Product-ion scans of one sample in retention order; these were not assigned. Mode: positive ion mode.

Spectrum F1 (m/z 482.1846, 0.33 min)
- MID: 53.0018 80.9499 80.9956 86.0596 97.0822 110.9737 134.0620 142.9979
- HIGH: 81.0552 96.0780 140.0671

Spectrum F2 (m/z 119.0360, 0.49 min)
- MID: 65.0198 77.0119
- HIGH: 53.0182

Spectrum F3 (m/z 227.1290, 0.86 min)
- MID: 51.0136 53.0290 54.0234 63.0114 67.0172 67.0431 76.0050 76.9977 78.0196 79.0320 80.0467 90.0180 91.0107 94.0278 102.0166 116.0251 119.0228 130.0300 140.0308 184.0662 197.0432
- HIGH: 64.0058 65.0264 66.0214 93.0284 118.0201 120.0331 144.0298

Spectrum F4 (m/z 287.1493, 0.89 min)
- LOW: 95.0776 154.9178 173.1279
- MID: 52.0273 55.0512 77.0522 78.0492 79.0481 79.0672 82.0645 92.0678 93.0683 103.0728 108.0747 127.0787 128.0692 139.0783 154.0918 167.0882 169.1041 180.1003 181.1097
- HIGH: 54.0438 81.0592

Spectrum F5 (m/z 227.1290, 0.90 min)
- MID: 53.0493 54.0442 66.0531 78.0456 78.0577 90.0497 90.0599 91.0459 92.0473 92.0658 105.0679 118.0815 121.0961 144.0773 146.1005 156.1113
- HIGH: 51.0329 63.0347 64.0304 65.0499 67.0670 77.0527 91.0707 93.0616 118.0594 120.0769 132.0859 170.1000

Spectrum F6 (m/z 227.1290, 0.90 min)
- MID: 63.0134 79.0180 93.0346 95.0486 105.0291 117.0288 121.0582 156.8834 183.0610
- HIGH: 51.0164 53.0307 55.0465 64.0102 65.0117 65.0311 66.0239 67.0474 77.0289 79.0349 80.0395 90.0230 91.0439 93.0467 118.0236 120.0406 130.0441 144.0375 157.0444

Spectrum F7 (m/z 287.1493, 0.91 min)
- LOW: 56.0409 78.0367 123.0682 141.0389 166.0360
- MID: 53.0320 77.0274 82.0431 89.0278 94.0493 103.0410 106.0516 115.0403 120.0381 127.0381 128.0342 138.0508 140.0332 154.0461 156.0598 168.0499 169.0569 181.0569 182.0593 197.0483
- HIGH: 54.0268 55.0350 81.0348

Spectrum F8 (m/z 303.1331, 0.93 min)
- MID: 55.9237 56.9320 61.0167 89.0242 90.0136 91.0399 114.0220 116.0355 130.0410 140.0235 141.0294 142.0407 154.0358 155.0406 166.0216 168.0313 169.0426 182.0469 184.0428 193.0452 194.0448 195.0543 196.0484 205.0392 206.0452 207.0485
- HIGH: 115.0332 167.0365

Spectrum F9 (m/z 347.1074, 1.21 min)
- LOW: 104.0325
- MID: 81.0202 83.0375 91.0414 96.0495 98.9606 105.0549 108.0279 108.9943 115.0377 117.0383 121.0137 128.0314 131.0455 132.0638 144.0561 145.0532 157.0505 163.0035 168.0681 182.0717 216.0366 255.0552 284.0786 316.0584
- HIGH: 77.0283 103.0390 130.0459

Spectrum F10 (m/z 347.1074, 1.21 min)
- LOW: 51.9374 54.0281 79.9724 101.0317 128.0366 170.0400
- MID: 51.0180 53.0346 77.0326 77.9963 81.9407 91.0451 98.0864 107.0407 115.0449 116.0440 118.0524 132.0325 157.0558 177.0908 195.0751 219.0839 220.0810 243.0681 287.0675 288.0747
- HIGH: 103.0442 130.0538

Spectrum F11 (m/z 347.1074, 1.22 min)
- LOW: 67.9727 82.0543 104.0401 161.1046 177.0860 181.0520
- MID: 59.0311 91.0443 94.9789 96.0346 107.0363 115.0391 128.0333 131.0504 134.0800 216.0397 331.0975
- HIGH: 77.0302 103.0429 130.0506

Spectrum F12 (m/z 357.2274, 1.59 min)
- MID: 56.0438 57.0370 65.0313 72.0361 72.0570 74.0134 77.0315 88.0766 92.0462 97.0631 103.0420 107.0480 127.0397 128.0455 131.0537 143.0552 144.0689 165.0199 168.0338
- HIGH: 55.0477 71.0520 91.0431 115.0405 117.0452 118.0513 130.0490 140.0335 142.0470

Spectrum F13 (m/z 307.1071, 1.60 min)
- LOW: 80.0073 117.0387 166.0443 177.0330 192.0449
- MID: 77.0277 91.0420 101.0235 113.0241 114.0343 115.0397 128.0325 141.0347 151.0343 166.0302 167.0390 168.0453 190.0401 191.0485 203.0304 205.0488 206.0531 216.0424 217.0513 218.0544 219.0611
- HIGH: 140.0316

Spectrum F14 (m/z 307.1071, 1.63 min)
- LOW: 66.9875 69.0171 79.0368 81.9403 105.0359 149.0079 216.0273
- MID: 91.0342 115.0111 115.0284 117.0184 117.0287 139.0218 141.0187 153.0253 166.0166 167.0221 168.0311 169.0357 205.0282 206.0321 217.0254 218.0342 219.0418 229.0237 230.0364 292.0293
- HIGH: 140.0179

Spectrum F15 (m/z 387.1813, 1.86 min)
- LOW: 78.0327 80.0441 106.0595
- MID: 51.0164 53.0333 91.0430 103.0417
- HIGH: 77.0294 79.0445 105.0576

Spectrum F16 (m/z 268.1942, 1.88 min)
- MID: 51.0166 53.0324 65.0304 75.0135 78.0347 80.0403 90.0209 92.0375 93.0465 107.0467 115.0411 127.0405 128.0452 129.0542 140.0371 143.0562 154.0457 169.0631 182.0744 183.0681
- HIGH: 66.0391 77.0299 91.0430 117.0427 118.0510 166.0434 167.0532 168.0603

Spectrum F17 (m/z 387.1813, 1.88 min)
- LOW: 80.0474
- MID: 51.0166 91.0430 103.0423 106.0584
- HIGH: 77.0297 79.0454 105.0578

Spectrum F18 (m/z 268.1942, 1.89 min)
- MID: 51.0162 63.0141 65.0313 66.0389 80.0413 90.0354 92.0467 93.0472 101.0250 103.0391 104.0360 106.0589 128.0492 129.0463 132.0526 139.0401 141.0537 143.0525 166.0448 169.0628 183.0709 196.0764
- HIGH: 77.0295 91.0432 117.0454 118.0535 167.0551 168.0604

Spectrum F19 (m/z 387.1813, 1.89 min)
- MID: 51.0174 65.0299 80.0461 91.0426 93.0568 103.0417 106.0600
- HIGH: 77.0298 79.0452 105.0576

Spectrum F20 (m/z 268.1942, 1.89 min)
- MID: 51.0166 53.0310 78.0333 79.0328 81.0438 90.0362 99.0120 107.0444 127.0376 128.0463 131.0526 140.0369 154.0466 155.0502 157.0628 181.0565 182.0744 183.0705
- HIGH: 66.0384 77.0309 80.0390 91.0445 117.0428 118.0502 141.0518 166.0422 167.0524 168.0595

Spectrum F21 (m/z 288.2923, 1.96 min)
- MID: 55.0336 58.0658 71.0646 75.0122 88.0654 146.0414 154.0430 162.0850 231.1837
- HIGH: 55.0466 57.0631 70.0557 91.0422

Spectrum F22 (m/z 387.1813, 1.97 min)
- LOW: 51.0166
- MID: 78.0330 91.0450 103.0423 106.0608
- HIGH: 77.0298 79.0456 105.0586

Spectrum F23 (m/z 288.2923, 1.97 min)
- LOW: 88.0620 280.8688
- MID: 55.0347 55.0491 56.0498 57.0493 58.0673 62.0516 68.0402 108.9027 285.8592
- HIGH: 57.0636 70.0574

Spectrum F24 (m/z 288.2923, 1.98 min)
- MID: 55.0343 56.0439 71.0619 71.0786 88.0637 127.0430 202.0481 206.0887 229.2708
- HIGH: 55.0475 57.0637 70.0568

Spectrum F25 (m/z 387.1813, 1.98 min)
- MID: 51.0170 88.0110 91.0440 103.0417 106.0600
- HIGH: 77.0298 79.0453 105.0579

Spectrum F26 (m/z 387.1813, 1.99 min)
- LOW: 80.0480 91.0436
- MID: 103.0433 106.0603
- HIGH: 77.0296 79.0458 105.0581

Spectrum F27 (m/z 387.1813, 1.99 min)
- LOW: 80.0712
- MID: 91.0700 103.0734 106.0927
- HIGH: 77.0525 79.0684 105.0889

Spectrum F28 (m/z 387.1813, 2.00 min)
- MID: 51.0322 78.0543 91.0716 103.0731 106.0911
- HIGH: 77.0522 79.0684 105.0892

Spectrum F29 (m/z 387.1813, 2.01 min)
- LOW: 51.0314 80.0716
- MID: 103.0723 106.0918
- HIGH: 77.0523 79.0682 105.0887

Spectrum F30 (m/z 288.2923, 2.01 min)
- LOW: 55.0339 88.0636 195.0665
- MID: 55.0487 58.0651 60.0374 68.0414
- HIGH: 57.0638 70.0575

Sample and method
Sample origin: Antarctic bacteria
MS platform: Agilent QTOF
Medium: YES
Treatment: sodium nitroprusside (SNP)
Project: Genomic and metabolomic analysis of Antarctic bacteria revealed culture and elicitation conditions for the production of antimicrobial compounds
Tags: Metabolome, Antarctic, Bacteria
